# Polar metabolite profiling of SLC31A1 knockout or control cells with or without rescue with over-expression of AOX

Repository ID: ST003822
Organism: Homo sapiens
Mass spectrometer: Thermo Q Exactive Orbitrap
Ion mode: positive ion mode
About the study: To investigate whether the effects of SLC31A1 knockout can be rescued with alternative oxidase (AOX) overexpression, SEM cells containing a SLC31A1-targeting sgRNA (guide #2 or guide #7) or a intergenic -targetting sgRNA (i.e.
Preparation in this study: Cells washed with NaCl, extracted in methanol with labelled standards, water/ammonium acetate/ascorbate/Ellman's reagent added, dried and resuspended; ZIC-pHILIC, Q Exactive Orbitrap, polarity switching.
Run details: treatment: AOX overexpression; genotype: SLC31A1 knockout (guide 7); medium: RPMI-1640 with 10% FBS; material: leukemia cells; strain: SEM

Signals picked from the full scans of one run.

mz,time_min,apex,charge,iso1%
182.066,3.32,5.9e4,-,-
150.063,3.32,4.3e4,-,-
792.549,3.32,3.1e4,-,-
131.034,3.35,1.8e5,-,-
235.007,3.35,1.1e5,-,-
449.980,3.35,5.1e4,-,-
800.610,3.35,4.3e4,-,-
115.039,3.35,3.9e4,-,-
80.049,3.35,3.9e4,-,-
438.377,3.35,3.1e4,-,-
107.060,3.35,2.9e4,-,-
168.065,3.37,3.0e5,-,-
359.107,3.37,1.8e5,-,-
95.060,3.37,1.4e5,-,-
240.069,3.37,1.4e5,-,-
171.076,3.37,1.4e5,-,-
211.088,3.37,7.1e4,-,-
226.074,3.37,4.9e4,-,-
375.091,3.37,4.3e4,-,-
150.055,3.40,1.0e5,-,-
245.194,3.40,3.4e4,-,-
482.404,3.40,3.0e4,-,-
262.092,3.40,2.9e4,-,-
377.144,3.42,8.0e4,-,-
269.113,3.42,7.3e4,-,-
257.187,3.42,3.1e4,-,-
127.087,3.45,3.9e5,1,7
203.062,3.45,3.5e4,-,-
270.315,3.47,9.3e4,-,-
412.935,3.50,8.6e4,-,-
111.493,3.50,5.1e4,-,-
446.226,3.50,4.5e4,-,-
396.198,3.50,3.4e4,-,-
209.102,3.50,3.3e4,-,-
230.175,3.50,3.0e4,-,-
457.302,3.50,2.8e4,-,-
870.939,3.52,5.2e4,1,64
248.113,3.52,3.3e4,-,-
90.547,3.52,3.2e4,-,-
180.066,3.52,3.1e4,-,-
166.086,3.52,3.1e4,-,-
234.133,3.55,9.7e4,-,-
265.062,3.55,4.9e4,-,-
270.061,3.57,5.8e4,-,-
90.108,3.57,4.3e4,-,-
229.082,3.57,3.3e4,-,-
203.175,3.57,2.8e4,-,-
231.097,3.59,3.1e5,-,-
199.027,3.59,4.2e4,-,-
181.122,3.59,2.9e4,-,-
233.085,3.59,2.6e4,-,-
388.253,3.62,3.4e4,-,-
256.968,3.62,3.3e4,-,-
268.129,3.62,3.1e4,-,-
266.075,3.62,2.9e4,-,-
331.001,3.62,2.9e4,-,-
842.944,3.64,1.8e5,-,-
445.951,3.64,1.5e5,-,-
151.087,3.64,1.3e5,-,-
229.118,3.64,4.3e4,-,-
492.985,3.64,3.4e4,-,-
84.508,3.64,3.2e4,-,-
446.009,3.67,1.7e5,-,-
230.066,3.67,1.4e5,-,-
150.112,3.67,9.9e4,-,-
428.949,3.67,5.8e4,-,-
230.102,3.67,3.1e4,-,-
197.128,3.67,3.0e4,-,-
175.144,3.67,2.8e4,-,-
269.107,3.67,2.7e4,-,-
323.086,3.67,2.7e4,-,-
143.154,3.67,2.6e4,-,-
257.091,3.69,1.1e5,-,-
258.074,3.69,1.0e5,-,-
253.082,3.69,2.9e4,-,-
181.090,3.72,1.6e5,-,-
179.081,3.72,1.1e5,-,-
147.055,3.72,3.8e4,-,-
268.104,3.74,2.8e5,-,-
449.968,3.74,1.7e5,1,18
215.102,3.74,1.3e5,-,-
90.108,3.74,7.0e4,-,-
154.050,3.74,7.0e4,-,-
215.066,3.74,5.5e4,-,-
326.253,3.74,3.9e4,-,-
536.166,3.74,3.4e4,-,-
159.113,3.74,2.9e4,-,-
308.097,3.74,2.8e4,-,-
239.128,3.74,2.7e4,-,-
446.231,3.77,4.2e4,-,-
206.083,3.77,3.1e4,-,-
125.090,3.77,2.7e4,-,-
155.107,3.79,3.7e4,-,-
240.152,3.79,3.7e4,-,-
308.279,3.79,3.2e4,-,-
241.155,3.79,3.0e4,-,-
384.294,3.82,3.2e4,-,-
241.150,3.82,2.9e4,-,-
491.982,3.84,1.3e5,-,-
445.730,3.84,4.1e4,-,-
355.063,3.84,3.3e4,-,-
89.997,3.87,3.7e5,-,-
843.939,3.87,1.6e5,1,39
270.097,3.87,1.1e5,-,-
100.076,3.87,3.5e4,-,-
260.084,3.87,2.6e4,-,-
403.117,3.87,2.6e4,-,-
130.050,3.89,3.1e5,-,-
335.005,3.89,3.1e4,-,-
277.200,3.89,2.9e4,-,-
257.066,3.92,1.1e5,-,-
415.096,3.92,2.8e4,-,-
341.097,3.94,8.4e4,-,-
414.231,3.94,4.0e4,-,-
192.138,3.94,3.3e4,-,-
269.077,3.94,3.1e4,-,-
718.534,3.94,2.6e4,-,-
871.935,3.96,3.1e4,-,-
185.165,3.96,3.1e4,-,-
502.004,3.96,2.5e4,-,-
157.097,3.99,2.4e5,1,11
869.937,3.99,1.0e5,-,-
176.092,3.99,7.6e4,-,-
158.190,3.99,6.1e4,-,-
257.059,3.99,4.8e4,-,-
228.232,3.99,4.1e4,-,-
247.088,3.99,3.2e4,-,-
257.187,3.99,3.2e4,-,-
169.061,3.99,2.6e4,-,-
449.979,4.01,5.1e4,-,-
768.582,4.01,2.7e4,-,-
375.091,4.01,2.6e4,-,-
90.218,4.04,3.9e4,-,-
492.985,4.04,3.3e4,-,-
187.071,4.04,3.1e4,-,-
156.138,4.04,3.0e4,-,-
285.071,4.04,2.8e4,-,-
134.081,4.04,2.7e4,-,-
217.082,4.04,2.6e4,-,-
144.175,4.06,4.8e4,-,-
137.059,4.06,3.7e4,-,-
283.175,4.09,2.9e4,-,-
210.134,4.11,3.5e4,-,-
135.055,4.11,3.2e4,-,-
286.091,4.14,1.7e5,-,-
446.002,4.14,8.0e4,-,-
90.218,4.14,4.6e4,-,-
377.165,4.14,3.1e4,-,-
178.035,4.14,2.8e4,-,-
237.196,4.16,3.2e4,-,-
347.107,4.19,4.9e4,-,-
262.201,4.19,4.0e4,-,-
250.988,4.19,3.8e4,-,-
309.126,4.19,2.7e4,-,-
315.052,4.19,2.7e4,-,-
271.045,4.21,4.9e4,-,-
167.034,4.21,3.3e4,-,-
218.139,4.24,6.8e4,-,-
128.034,4.24,6.6e4,-,-
306.081,4.24,4.5e4,-,-
413.775,4.24,4.3e4,-,-
294.116,4.24,2.7e4,-,-
293.195,4.24,2.6e4,-,-
154.044,4.24,2.6e4,-,-
135.102,4.26,2.6e4,-,-
344.226,4.29,2.8e4,-,-
394.287,4.31,3.8e4,-,-
414.050,4.31,3.8e4,-,-
287.123,4.31,2.8e4,-,-
246.097,4.33,5.0e4,-,-
576.003,4.33,4.7e4,-,-
414.222,4.33,3.0e4,-,-
146.118,4.33,2.8e4,-,-
720.584,4.33,2.7e4,-,-
150.063,4.33,2.6e4,-,-
169.973,4.36,1.3e5,-,-
330.117,4.36,3.3e4,-,-
256.081,4.36,2.8e4,-,-
750.533,4.36,2.8e4,-,-
783.566,4.36,2.8e4,-,-
754.563,4.36,2.6e4,-,-
281.139,4.36,2.5e4,-,-
245.065,4.38,4.5e4,-,-
813.614,4.38,4.1e4,-,-
735.568,4.38,4.0e4,-,-
210.043,4.38,3.7e4,-,-
159.113,4.38,3.4e4,-,-
403.004,4.38,3.2e4,-,-
785.581,4.38,2.9e4,-,-
222.122,4.38,2.6e4,-,-
155.107,4.38,2.6e4,-,-
355.064,4.38,2.6e4,-,-
838.621,4.38,2.5e4,-,-
413.780,4.41,5.1e4,-,-
207.124,4.41,3.6e4,-,-
212.103,4.41,3.1e4,-,-
234.149,4.41,2.7e4,-,-
124.087,4.43,2.2e5,-,-
834.595,4.43,3.3e4,-,-
794.599,4.43,3.1e4,-,-
